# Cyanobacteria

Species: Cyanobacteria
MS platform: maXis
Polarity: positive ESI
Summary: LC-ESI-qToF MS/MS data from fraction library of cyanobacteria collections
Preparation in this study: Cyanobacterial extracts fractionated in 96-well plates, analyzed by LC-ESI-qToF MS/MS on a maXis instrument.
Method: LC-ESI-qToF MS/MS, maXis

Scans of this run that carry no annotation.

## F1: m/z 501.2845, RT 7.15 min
	99.865 = 9
	213.091 = 9
	217.119 = 9
	262.115 = 10
	271.165 = 10
	341.212 = 13
	343.222 = 10
	418.207 = 11
	455.191 = 10
	494.856 = 9
	499.272 = 44
	499.309 = 14
	499.371 = 25
	501.280 = 100

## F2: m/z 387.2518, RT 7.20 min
	179.103 = 4
	185.003 = 4
	186.033 = 4
	215.039 = 6
	219.153 = 4
	257.156 = 6
	258.118 = 5
	275.172 = 4
	339.194 = 12
	343.352 = 4
	385.234 = 48
	385.284 = 6
	385.292 = 5
	387.250 = 100

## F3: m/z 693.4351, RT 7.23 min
	190.096 = 6
	207.097 = 8
	219.098 = 13
	285.144 = 6
	287.125 = 8
	341.209 = 20
	342.209 = 8
	355.188 = 7
	357.202 = 9
	358.208 = 9
	359.217 = 100
	360.222 = 38
	361.231 = 17
	693.426 = 18

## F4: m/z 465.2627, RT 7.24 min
	109.099 = 6
	117.088 = 9
	189.102 = 6
	235.056 = 6
	238.032 = 7
	275.149 = 7
	297.116 = 7
	312.157 = 8
	324.204 = 13
	336.140 = 7
	394.213 = 8
	401.311 = 7
	434.248 = 6
	465.261 = 100

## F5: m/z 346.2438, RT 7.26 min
	105.069 = 26
	141.067 = 55
	155.084 = 36
	183.124 = 31
	187.055 = 27
	207.110 = 28
	216.070 = 26
	217.119 = 25
	239.151 = 27
	299.203 = 26
	328.178 = 26
	343.050 = 25
	344.223 = 35
	346.241 = 100

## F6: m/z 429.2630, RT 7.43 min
	142.076 = 3
	169.119 = 3
	221.120 = 3
	221.146 = 3
	226.950 = 4
	231.073 = 4
	271.708 = 3
	312.128 = 3
	317.134 = 6
	329.206 = 3
	371.089 = 3
	427.242 = 3
	427.283 = 3
	429.260 = 100

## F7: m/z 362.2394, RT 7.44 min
	125.067 = 38
	131.090 = 37
	159.113 = 70
	173.132 = 38
	174.107 = 38
	205.084 = 38
	222.077 = 36
	233.112 = 53
	273.141 = 52
	281.187 = 38
	286.310 = 42
	345.213 = 44
	352.182 = 40
	362.238 = 100

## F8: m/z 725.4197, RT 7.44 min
	157.100 = 14
	193.116 = 15
	201.082 = 16
	217.083 = 15
	259.091 = 13
	305.188 = 13
	341.205 = 35
	342.198 = 14
	343.224 = 14
	429.256 = 100
	430.264 = 25
	431.262 = 15
	723.404 = 16
	725.422 = 35

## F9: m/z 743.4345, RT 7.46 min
	199.081 = 13
	217.082 = 13
	219.105 = 18
	263.091 = 18
	292.129 = 16
	341.209 = 29
	373.228 = 12
	376.212 = 16
	429.258 = 100
	430.263 = 34
	431.275 = 12
	741.400 = 17
	741.433 = 22
	743.426 = 23

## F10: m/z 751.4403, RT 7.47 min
	233.112 = 7
	235.096 = 10
	315.118 = 8
	319.142 = 8
	332.219 = 9
	341.206 = 12
	343.217 = 9
	355.188 = 7
	387.240 = 8
	429.259 = 100
	430.260 = 40
	431.271 = 18
	527.288 = 9
	751.435 = 23

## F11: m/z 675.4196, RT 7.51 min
	341.207 = 100
	342.209 = 23
	343.222 = 14
	357.200 = 7

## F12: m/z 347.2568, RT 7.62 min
	113.095 = 1
	121.102 = 1
	135.116 = 2
	151.102 = 3
	203.074 = 2
	233.114 = 2
	252.139 = 1
	275.163 = 2
	287.203 = 1
	289.221 = 1
	309.144 = 1
	321.099 = 1
	345.231 = 3
	347.254 = 100

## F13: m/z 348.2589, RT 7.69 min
	129.990 = 13
	147.083 = 14
	155.107 = 15
	191.111 = 13
	199.078 = 13
	209.054 = 18
	231.185 = 12
	302.219 = 17
	302.766 = 15
	307.051 = 13
	314.101 = 13
	316.214 = 15
	346.261 = 13
	348.258 = 100

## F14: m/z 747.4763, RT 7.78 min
	217.085 = 13
	247.104 = 13
	277.183 = 14
	301.140 = 12
	303.185 = 14
	341.207 = 34
	343.222 = 21
	385.166 = 13
	393.230 = 13
	417.214 = 12
	429.260 = 100
	430.262 = 23
	745.433 = 14
	747.483 = 13

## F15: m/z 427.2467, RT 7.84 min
	121.030 = 5
	142.084 = 5
	149.023 = 8
	150.028 = 13
	163.143 = 6
	189.010 = 8
	191.081 = 6
	236.098 = 6
	312.157 = 6
	315.137 = 6
	368.354 = 6
	385.227 = 8
	425.228 = 8
	427.243 = 100

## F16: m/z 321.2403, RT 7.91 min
	101.060 = 8
	108.997 = 8
	119.082 = 9
	133.101 = 8
	139.112 = 9
	145.062 = 8
	185.138 = 8
	203.111 = 8
	243.104 = 9
	274.183 = 9
	310.160 = 9
	319.138 = 12
	319.222 = 34
	321.237 = 100

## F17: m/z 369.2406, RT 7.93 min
	148.086 = 9
	151.112 = 8
	153.125 = 10
	156.087 = 7
	177.013 = 7
	181.112 = 9
	207.114 = 7
	212.952 = 9
	265.143 = 8
	276.098 = 7
	296.291 = 7
	325.272 = 8
	327.292 = 7
	369.237 = 100

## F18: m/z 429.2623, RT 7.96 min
	136.019 = 5
	175.100 = 6
	211.152 = 5
	222.119 = 6
	225.035 = 6
	275.156 = 6
	283.107 = 6
	301.134 = 5
	349.245 = 6
	361.234 = 5
	417.272 = 6
	427.197 = 5
	427.271 = 9
	429.260 = 100

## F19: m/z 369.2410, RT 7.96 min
	130.074 = 8
	143.072 = 8
	172.167 = 8
	189.040 = 10
	217.192 = 9
	219.124 = 10
	236.107 = 8
	273.146 = 10
	291.187 = 8
	321.241 = 18
	322.242 = 15
	325.368 = 8
	328.243 = 10
	369.238 = 100

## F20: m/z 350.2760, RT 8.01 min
	161.065 = 11
	192.051 = 9
	199.151 = 9
	217.193 = 8
	221.116 = 19
	225.011 = 7
	266.120 = 9
	269.148 = 10
	286.142 = 8
	292.841 = 7
	311.672 = 9
	315.200 = 8
	331.308 = 7
	350.272 = 100

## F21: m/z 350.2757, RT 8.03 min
	110.987 = 72
	124.026 = 100
	134.997 = 63
	146.022 = 64
	175.041 = 63
	187.073 = 67
	189.086 = 63
	202.955 = 66
	205.013 = 69
	242.158 = 66
	299.785 = 73
	318.206 = 64
	348.260 = 91
	348.364 = 78

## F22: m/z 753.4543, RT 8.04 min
	247.095 = 8
	317.134 = 13
	343.227 = 8
	345.238 = 34
	346.243 = 26
	347.143 = 8
	399.208 = 9
	415.208 = 9
	429.259 = 100
	430.267 = 25
	431.261 = 11
	433.288 = 16
	751.436 = 13
	753.465 = 11

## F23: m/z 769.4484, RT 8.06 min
	218.084 = 12
	231.098 = 11
	263.118 = 12
	341.169 = 12
	345.237 = 14
	399.214 = 41
	403.173 = 12
	416.209 = 12
	433.223 = 15
	445.253 = 100
	446.257 = 25
	447.254 = 15
	767.429 = 15
	769.439 = 20

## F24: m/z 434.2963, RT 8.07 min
	157.098 = 21
	162.049 = 21
	181.096 = 29
	213.047 = 21
	217.096 = 21
	221.040 = 20
	263.157 = 20
	268.133 = 20
	337.119 = 28
	371.255 = 29
	377.188 = 19
	389.262 = 20
	415.281 = 76
	434.294 = 100

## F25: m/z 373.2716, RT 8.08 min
	132.995 = 16
	142.941 = 8
	191.142 = 8
	195.113 = 8
	219.092 = 9
	232.871 = 7
	245.209 = 7
	269.171 = 9
	285.180 = 12
	318.136 = 8
	339.191 = 8
	370.236 = 10
	371.159 = 9
	373.272 = 100

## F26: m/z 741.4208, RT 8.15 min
	217.083 = 85
	218.087 = 69
	247.094 = 34
	263.089 = 37
	274.119 = 26
	275.124 = 28
	375.206 = 19
	391.208 = 22
	407.162 = 19
	407.195 = 24
	546.282 = 19
	601.312 = 20
	739.401 = 61
	741.419 = 100

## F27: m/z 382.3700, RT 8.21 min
	179.037 = 9
	203.063 = 10
	208.206 = 9
	212.110 = 9
	243.135 = 9
	248.145 = 12
	281.074 = 10
	288.081 = 9
	291.198 = 9
	298.138 = 13
	303.161 = 10
	354.674 = 11
	380.710 = 11
	382.368 = 100

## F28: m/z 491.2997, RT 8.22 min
	177.056 = 4
	217.082 = 100
	218.085 = 15
	233.076 = 5
	288.916 = 5
	389.195 = 4
	488.298 = 5
	489.300 = 4
	491.296 = 12

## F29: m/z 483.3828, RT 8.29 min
	125.056 = 10
	137.082 = 11
	151.112 = 10
	157.053 = 11
	165.090 = 10
	235.130 = 14
	267.085 = 11
	341.209 = 21
	342.218 = 16
	441.248 = 14
	481.259 = 37
	481.302 = 24
	481.365 = 16
	483.380 = 100

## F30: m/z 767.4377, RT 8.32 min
	95.052 = 16
	217.081 = 25
	317.137 = 14
	331.211 = 14
	365.111 = 16
	385.184 = 14
	403.173 = 23
	429.260 = 100
	430.270 = 36
	430.902 = 15
	433.221 = 16
	765.405 = 20
	765.496 = 15
	767.440 = 32

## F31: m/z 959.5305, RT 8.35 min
	170.068 = 6
	334.784 = 6
	369.184 = 6
	429.260 = 14
	430.268 = 6
	495.269 = 7
	553.256 = 100
	553.344 = 6
	554.256 = 27
	555.251 = 7
	560.200 = 6
	823.629 = 6
	872.403 = 7
	957.540 = 6

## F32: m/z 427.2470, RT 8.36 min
	149.019 = 2
	169.126 = 2
	189.171 = 2
	226.951 = 4
	249.121 = 2
	289.130 = 2
	315.123 = 4
	317.130 = 2
	336.991 = 2
	381.332 = 2
	389.276 = 2
	424.265 = 2
	425.278 = 4
	427.244 = 100

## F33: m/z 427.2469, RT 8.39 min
	131.052 = 4
	155.948 = 3
	167.101 = 4
	187.148 = 3
	203.066 = 3
	214.074 = 3
	226.998 = 3
	301.138 = 3
	310.984 = 3
	315.121 = 5
	355.837 = 3
	379.306 = 3
	425.268 = 5
	427.244 = 100

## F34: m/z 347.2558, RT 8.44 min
	98.065 = 8
	111.077 = 8
	151.102 = 9
	179.104 = 7
	183.116 = 7
	187.107 = 8
	205.148 = 6
	205.168 = 6
	231.210 = 9
	262.161 = 8
	271.157 = 7
	303.237 = 9
	345.239 = 82
	347.254 = 100

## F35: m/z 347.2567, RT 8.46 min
	73.063 = 3
	115.075 = 2
	139.068 = 2
	173.087 = 3
	231.879 = 2
	234.075 = 2
	235.179 = 2
	239.105 = 3
	245.029 = 2
	278.900 = 2
	345.077 = 2
	345.241 = 20
	345.296 = 2
	347.256 = 100

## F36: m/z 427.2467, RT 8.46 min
	189.012 = 8
	201.035 = 9
	209.135 = 9
	226.108 = 11
	226.947 = 8
	243.182 = 10
	259.275 = 8
	271.196 = 8
	285.100 = 9
	375.173 = 8
	384.167 = 9
	385.232 = 8
	425.291 = 13
	427.246 = 100

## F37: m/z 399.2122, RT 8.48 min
	129.054 = 3
	156.050 = 2
	211.094 = 2
	225.980 = 2
	243.077 = 3
	265.169 = 3
	299.162 = 2
	357.220 = 4
	385.392 = 2
	396.299 = 2
	396.382 = 12
	397.261 = 4
	397.388 = 8
	399.211 = 100

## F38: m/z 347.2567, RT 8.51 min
	114.154 = 3
	135.085 = 3
	151.107 = 4
	179.109 = 4
	185.134 = 4
	237.188 = 3
	253.136 = 4
	286.115 = 4
	286.223 = 5
	303.236 = 6
	329.221 = 3
	331.392 = 4
	345.236 = 9
	347.257 = 100

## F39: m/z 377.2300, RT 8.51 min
	96.018 = 10
	156.138 = 100
	157.139 = 14
	179.143 = 8
	183.059 = 8
	195.008 = 12
	220.009 = 9
	237.081 = 8
	277.141 = 9
	301.113 = 11
	360.262 = 9
	375.250 = 9
	375.280 = 14
	377.234 = 18

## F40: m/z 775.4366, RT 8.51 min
	161.140 = 5
	209.121 = 5
	218.086 = 5
	312.129 = 5
	376.229 = 5
	387.074 = 5
	399.210 = 100
	400.214 = 31
	401.206 = 20
	772.497 = 6
	773.408 = 11
	773.441 = 8
	773.478 = 10
	775.448 = 12

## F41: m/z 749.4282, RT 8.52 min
	207.099 = 12
	226.953 = 13
	247.093 = 17
	299.124 = 11
	347.145 = 15
	347.257 = 11
	371.252 = 12
	385.153 = 12
	399.211 = 100
	400.213 = 19
	413.192 = 11
	527.266 = 11
	611.327 = 12
	747.405 = 20

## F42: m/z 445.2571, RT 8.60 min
	157.026 = 10
	201.015 = 16
	259.054 = 14
	270.155 = 18
	287.084 = 11
	301.145 = 10
	302.146 = 17
	313.139 = 27
	314.145 = 33
	371.181 = 69
	372.182 = 32
	399.213 = 47
	400.215 = 13
	445.256 = 100

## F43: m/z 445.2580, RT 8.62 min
	157.025 = 6
	259.057 = 14
	270.156 = 11
	302.149 = 20
	313.140 = 32
	314.146 = 15
	315.151 = 7
	371.182 = 55
	372.184 = 14
	399.214 = 55
	400.218 = 14
	401.215 = 8
	427.253 = 7
	445.255 = 100

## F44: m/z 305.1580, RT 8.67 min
	95.083 = 11
	112.120 = 10
	145.098 = 9
	161.130 = 11
	162.044 = 13
	224.105 = 11
	263.144 = 10
	266.864 = 12
	285.180 = 10
	289.214 = 11
	296.688 = 10
	303.137 = 10
	303.231 = 10
	305.156 = 100

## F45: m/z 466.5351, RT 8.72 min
	173.137 = 7
	177.127 = 6
	192.092 = 7
	214.246 = 8
	242.288 = 7
	243.140 = 8
	319.223 = 7
	320.226 = 9
	323.816 = 6
	397.171 = 6
	418.745 = 7
	419.291 = 7
	463.296 = 10
	466.532 = 100

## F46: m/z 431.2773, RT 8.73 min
	91.056 = 8
	147.040 = 14
	158.110 = 8
	203.103 = 9
	226.952 = 22
	229.066 = 8
	235.130 = 8
	346.214 = 17
	351.272 = 8
	391.185 = 8
	392.193 = 8
	429.301 = 20
	429.312 = 11
	431.277 = 100

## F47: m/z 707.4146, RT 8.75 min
	203.070 = 24
	217.081 = 100
	218.091 = 33
	219.098 = 45
	233.078 = 29
	247.095 = 33
	303.119 = 29
	357.202 = 27
	359.218 = 22
	374.201 = 43
	705.395 = 30
	705.476 = 26
	705.516 = 22
	707.410 = 37

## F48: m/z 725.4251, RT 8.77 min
	217.081 = 100
	231.097 = 28
	233.084 = 18
	243.099 = 21
	247.092 = 18
	263.087 = 20
	321.117 = 19
	359.215 = 24
	389.186 = 30
	391.206 = 39
	483.189 = 18
	485.207 = 37
	723.401 = 67
	725.417 = 43

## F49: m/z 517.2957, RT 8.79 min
	117.914 = 6
	211.114 = 6
	217.082 = 14
	255.185 = 6
	343.223 = 7
	364.251 = 6
	376.215 = 7
	377.714 = 6
	392.280 = 6
	475.328 = 7
	515.288 = 10
	515.343 = 16
	515.455 = 6
	517.289 = 100

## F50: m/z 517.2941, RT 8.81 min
	177.090 = 6
	181.085 = 6
	190.128 = 6
	217.087 = 7
	226.087 = 6
	272.141 = 6
	288.923 = 7
	305.133 = 6
	315.182 = 8
	323.207 = 6
	514.320 = 6
	515.322 = 13
	515.366 = 10
	517.292 = 100

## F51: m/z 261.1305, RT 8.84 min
	130.137 = 7
	157.101 = 6
	161.135 = 6
	164.955 = 6
	190.130 = 8
	193.081 = 7
	195.100 = 7
	204.103 = 6
	208.071 = 6
	241.194 = 5
	259.015 = 12
	259.070 = 6
	259.115 = 7
	261.129 = 100

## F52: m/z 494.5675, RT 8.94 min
	105.067 = 7
	180.109 = 7
	185.136 = 7
	187.039 = 7
	235.137 = 6
	238.134 = 6
	241.116 = 7
	253.164 = 8
	399.281 = 11
	449.300 = 8
	463.287 = 8
	491.294 = 9
	492.836 = 8
	494.564 = 100

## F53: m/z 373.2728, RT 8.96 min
	114.052 = 3
	145.060 = 3
	199.121 = 4
	206.779 = 3
	216.038 = 3
	243.008 = 3
	281.018 = 3
	316.682 = 4
	329.146 = 3
	333.162 = 3
	345.181 = 4
	350.273 = 4
	353.244 = 3
	373.272 = 100

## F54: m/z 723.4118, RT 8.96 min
	217.084 = 100
	218.087 = 23
	247.092 = 24
	257.124 = 13
	316.197 = 16
	319.114 = 18
	357.193 = 18
	359.223 = 14
	371.179 = 13
	373.279 = 13
	391.205 = 21
	541.200 = 18
	721.402 = 14
	723.409 = 48

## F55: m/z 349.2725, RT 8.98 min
	139.077 = 7
	153.051 = 7
	161.097 = 7
	207.175 = 18
	218.170 = 7
	259.140 = 7
	281.905 = 10
	287.234 = 7
	305.247 = 23
	332.189 = 7
	334.027 = 7
	347.258 = 7
	347.355 = 8
	349.268 = 100

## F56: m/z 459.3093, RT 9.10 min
	175.111 = 13
	217.082 = 19
	218.090 = 87
	218.117 = 16
	219.095 = 15
	247.093 = 100
	248.096 = 33
	257.098 = 10
	258.124 = 13
	319.188 = 21
	357.206 = 15
	358.211 = 24
	457.244 = 14
	457.319 = 10

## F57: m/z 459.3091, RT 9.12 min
	125.134 = 4
	163.105 = 5
	177.094 = 6
	217.083 = 25
	217.195 = 5
	218.091 = 75
	219.095 = 14
	220.101 = 10
	247.092 = 100
	248.096 = 19
	319.187 = 9
	357.202 = 28
	403.355 = 7
	457.270 = 4

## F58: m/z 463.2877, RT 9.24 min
	241.113 = 100
	242.282 = 85
	243.070 = 71
	249.102 = 71
	257.209 = 75
	329.839 = 78
	338.121 = 83
	382.168 = 80
	385.232 = 71
	395.152 = 75
	423.131 = 76
	427.256 = 69
	443.128 = 76
	461.325 = 75

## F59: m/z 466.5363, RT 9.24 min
	157.153 = 4
	165.088 = 4
	168.083 = 4
	206.104 = 4
	267.186 = 5
	295.220 = 5
	339.147 = 4
	405.092 = 5
	463.298 = 5
	463.694 = 5
	463.774 = 9
	464.191 = 6
	464.270 = 10
	466.533 = 100

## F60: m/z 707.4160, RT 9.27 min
	217.083 = 32
	218.087 = 28
	247.091 = 23
	263.086 = 23
	357.206 = 34
	359.219 = 28
	373.199 = 40
	375.216 = 25
	467.207 = 40
	468.208 = 35
	567.289 = 25
	704.417 = 23
	705.392 = 52
	707.413 = 100

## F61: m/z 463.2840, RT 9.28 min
	127.039 = 65
	219.099 = 72
	226.953 = 68
	247.106 = 90
	291.089 = 63
	358.207 = 70
	372.188 = 68
	385.237 = 96
	389.208 = 75
	393.213 = 100
	406.764 = 61
	426.342 = 63
	460.318 = 70
	461.325 = 92

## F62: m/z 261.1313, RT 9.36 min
	107.086 = 8
	115.967 = 9
	123.112 = 7
	134.960 = 6
	156.856 = 6
	199.132 = 8
	215.135 = 6
	219.094 = 6
	243.172 = 6
	259.080 = 7
	259.114 = 6
	261.132 = 100

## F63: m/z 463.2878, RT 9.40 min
	149.022 = 32
	166.087 = 32
	179.093 = 37
	197.131 = 39
	247.208 = 32
	279.056 = 33
	296.719 = 30
	353.221 = 30
	389.219 = 41
	390.224 = 30
	393.195 = 30
	442.867 = 32
	461.394 = 30
	463.294 = 100

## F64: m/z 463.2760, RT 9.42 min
	171.009 = 59
	214.246 = 53
	219.964 = 54
	221.111 = 60
	275.152 = 49
	325.164 = 70
	327.923 = 56
	375.162 = 47
	385.232 = 48
	402.145 = 78
	421.245 = 62
	454.266 = 48
	460.342 = 48
	461.354 = 100

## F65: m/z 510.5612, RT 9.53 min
	128.986 = 10
	192.064 = 10
	231.085 = 10
	271.094 = 11
	282.311 = 16
	287.119 = 10
	289.163 = 13
	299.203 = 10
	337.236 = 11
	467.115 = 13
	471.103 = 14
	508.429 = 20
	508.581 = 34
	510.559 = 100

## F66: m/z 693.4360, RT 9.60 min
	135.002 = 10
	217.083 = 100
	218.087 = 8
	219.102 = 8
	233.076 = 9
	243.094 = 6
	247.094 = 12
	285.002 = 6
	357.202 = 33
	359.217 = 23
	360.216 = 8
	390.205 = 7
	553.314 = 24
	691.399 = 11

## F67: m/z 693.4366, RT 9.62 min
	217.082 = 100
	218.088 = 29
	219.092 = 7
	247.091 = 32
	248.098 = 8
	357.204 = 24
	358.205 = 9
	359.217 = 21
	360.220 = 10
	430.916 = 8
	553.312 = 33
	554.312 = 13
	691.424 = 10
	691.469 = 7

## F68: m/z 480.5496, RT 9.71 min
	103.127 = 32
	128.952 = 27
	158.965 = 25
	161.019 = 26
	167.104 = 32
	205.036 = 26
	304.906 = 23
	336.184 = 31
	346.820 = 25
	390.346 = 25
	408.886 = 26
	441.302 = 27
	464.134 = 24
	480.549 = 100

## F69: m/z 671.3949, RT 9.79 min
	164.043 = 8
	218.102 = 9
	226.952 = 8
	298.246 = 8
	305.136 = 12
	306.898 = 8
	401.945 = 8
	419.290 = 9
	429.372 = 10
	430.911 = 11
	668.399 = 9
	668.439 = 10
	669.409 = 9
	671.389 = 100

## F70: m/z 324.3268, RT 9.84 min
	108.077 = 6
	152.842 = 5
	184.165 = 6
	220.880 = 5
	263.089 = 6
	273.123 = 5
	306.318 = 5
	322.131 = 5
	322.298 = 5
	324.324 = 100

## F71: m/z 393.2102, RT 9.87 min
	133.096 = 7
	173.131 = 7
	174.104 = 10
	225.985 = 6
	235.022 = 6
	245.081 = 6
	250.038 = 6
	299.126 = 8
	303.015 = 6
	390.258 = 6
	391.249 = 4
	393.209 = 100

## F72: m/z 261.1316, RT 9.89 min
	118.978 = 3
	151.092 = 3
	162.054 = 4
	163.097 = 3
	175.120 = 5
	213.053 = 5
	241.057 = 4
	258.279 = 3
	259.072 = 13
	259.111 = 5
	259.220 = 4
	259.284 = 5
	261.128 = 100

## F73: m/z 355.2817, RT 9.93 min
	187.055 = 10
	220.928 = 9
	226.962 = 7
	245.097 = 8
	288.918 = 9
	295.284 = 8
	299.271 = 7
	305.160 = 8
	312.329 = 8
	322.964 = 7
	331.306 = 8
	332.320 = 8
	353.196 = 11
	355.280 = 100

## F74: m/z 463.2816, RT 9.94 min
	77.021 = 40
	149.076 = 42
	158.962 = 51
	185.039 = 71
	210.891 = 41
	226.949 = 48
	337.163 = 37
	349.159 = 36
	393.208 = 100
	426.753 = 37
	460.284 = 43
	461.229 = 41
	461.294 = 37
	461.353 = 51

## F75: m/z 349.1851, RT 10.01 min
	151.092 = 8
	207.014 = 8
	278.890 = 6
	290.194 = 5
	331.186 = 7
	347.124 = 8
	347.159 = 6
	347.185 = 7
	347.251 = 7
	349.183 = 100

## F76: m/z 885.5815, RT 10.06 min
	413.266 = 25
	414.269 = 7
	495.300 = 100
	496.303 = 26
	497.306 = 4

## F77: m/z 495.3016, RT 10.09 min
	108.081 = 8
	158.966 = 3
	173.038 = 3
	195.117 = 3
	226.951 = 8
	299.076 = 3
	362.934 = 5
	382.087 = 3
	413.268 = 5
	414.264 = 6
	415.283 = 4
	493.296 = 4
	493.543 = 3
	495.300 = 100

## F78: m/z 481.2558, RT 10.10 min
	413.265 = 100
	414.268 = 25
	415.273 = 6
	481.259 = 13

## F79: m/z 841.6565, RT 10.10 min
	226.949 = 10
	301.138 = 12
	413.265 = 100
	414.269 = 21
	415.271 = 6
	451.375 = 87
	452.376 = 14
	453.386 = 4
	771.470 = 4

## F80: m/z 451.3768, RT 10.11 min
	413.265 = 100
	414.270 = 20
	451.374 = 21

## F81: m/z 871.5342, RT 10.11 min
	158.973 = 9
	301.140 = 7
	326.138 = 8
	413.265 = 100
	414.267 = 24
	415.272 = 7
	425.222 = 7
	430.908 = 7
	480.546 = 54
	481.248 = 20
	481.361 = 8
	481.551 = 22
	482.253 = 8
	482.370 = 14

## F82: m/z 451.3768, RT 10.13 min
	174.165 = 7
	185.884 = 5
	200.198 = 6
	256.264 = 5
	258.893 = 5
	297.347 = 5
	301.137 = 7
	317.901 = 8
	413.264 = 100
	414.050 = 5
	414.270 = 8
	419.242 = 5
	448.277 = 7
	451.374 = 58

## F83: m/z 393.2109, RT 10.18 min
	121.027 = 7
	123.030 = 7
	148.954 = 8
	149.022 = 53
	150.028 = 11
	158.967 = 9
	167.034 = 10
	168.029 = 9
	229.023 = 8
	279.166 = 10
	317.146 = 9
	346.798 = 7
	349.692 = 10
	393.209 = 100

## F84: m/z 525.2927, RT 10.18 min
	139.011 = 8
	156.077 = 10
	179.127 = 9
	187.042 = 8
	221.138 = 10
	282.300 = 13
	321.867 = 9
	333.213 = 8
	396.204 = 11
	403.155 = 8
	455.259 = 11
	522.602 = 27
	523.601 = 12
	525.287 = 100

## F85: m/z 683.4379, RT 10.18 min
	107.967 = 9
	109.074 = 10
	177.090 = 10
	221.087 = 9
	226.944 = 13
	229.126 = 9
	229.159 = 10
	279.312 = 9
	312.301 = 9
	347.180 = 11
	410.336 = 10
	456.134 = 9
	681.470 = 20
	683.434 = 100

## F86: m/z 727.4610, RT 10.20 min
	216.926 = 11
	217.081 = 19
	229.078 = 10
	263.235 = 11
	354.895 = 10
	355.946 = 10
	362.919 = 15
	383.207 = 11
	524.828 = 13
	554.856 = 10
	657.354 = 10
	725.399 = 18
	725.494 = 11
	727.457 = 100

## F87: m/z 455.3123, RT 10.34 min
	177.011 = 47
	178.011 = 7
	209.193 = 5
	212.952 = 7
	225.965 = 5
	330.357 = 5
	369.360 = 5
	381.103 = 6
	413.263 = 15
	414.270 = 5
	421.172 = 6
	440.405 = 5
	453.321 = 6
	455.311 = 100

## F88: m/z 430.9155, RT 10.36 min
	132.995 = 6
	133.085 = 9
	155.029 = 36
	158.963 = 13
	226.951 = 100
	226.995 = 7
	227.951 = 14
	265.166 = 9
	311.293 = 7
	397.743 = 6
	415.258 = 10
	428.287 = 12
	429.273 = 14
	429.312 = 16

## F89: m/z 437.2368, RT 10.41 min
	111.043 = 6
	123.119 = 7
	184.887 = 7
	295.093 = 6
	315.189 = 7
	352.807 = 6
	360.342 = 7
	361.091 = 7
	364.316 = 6
	365.328 = 8
	378.332 = 6
	420.413 = 8
	434.268 = 6
	437.234 = 100

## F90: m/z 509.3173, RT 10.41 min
	226.952 = 17
	231.025 = 11
	240.264 = 10
	282.310 = 16
	283.315 = 11
	306.891 = 16
	371.169 = 20
	395.729 = 11
	421.242 = 11
	441.294 = 18
	507.040 = 11
	507.327 = 72
	507.815 = 25
	509.315 = 100

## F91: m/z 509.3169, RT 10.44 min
	226.948 = 6
	277.280 = 3
	282.313 = 5
	314.758 = 3
	438.225 = 5
	442.303 = 4
	452.905 = 4
	456.432 = 3
	465.302 = 3
	479.543 = 3
	506.821 = 4
	507.328 = 51
	507.809 = 18
	509.317 = 100
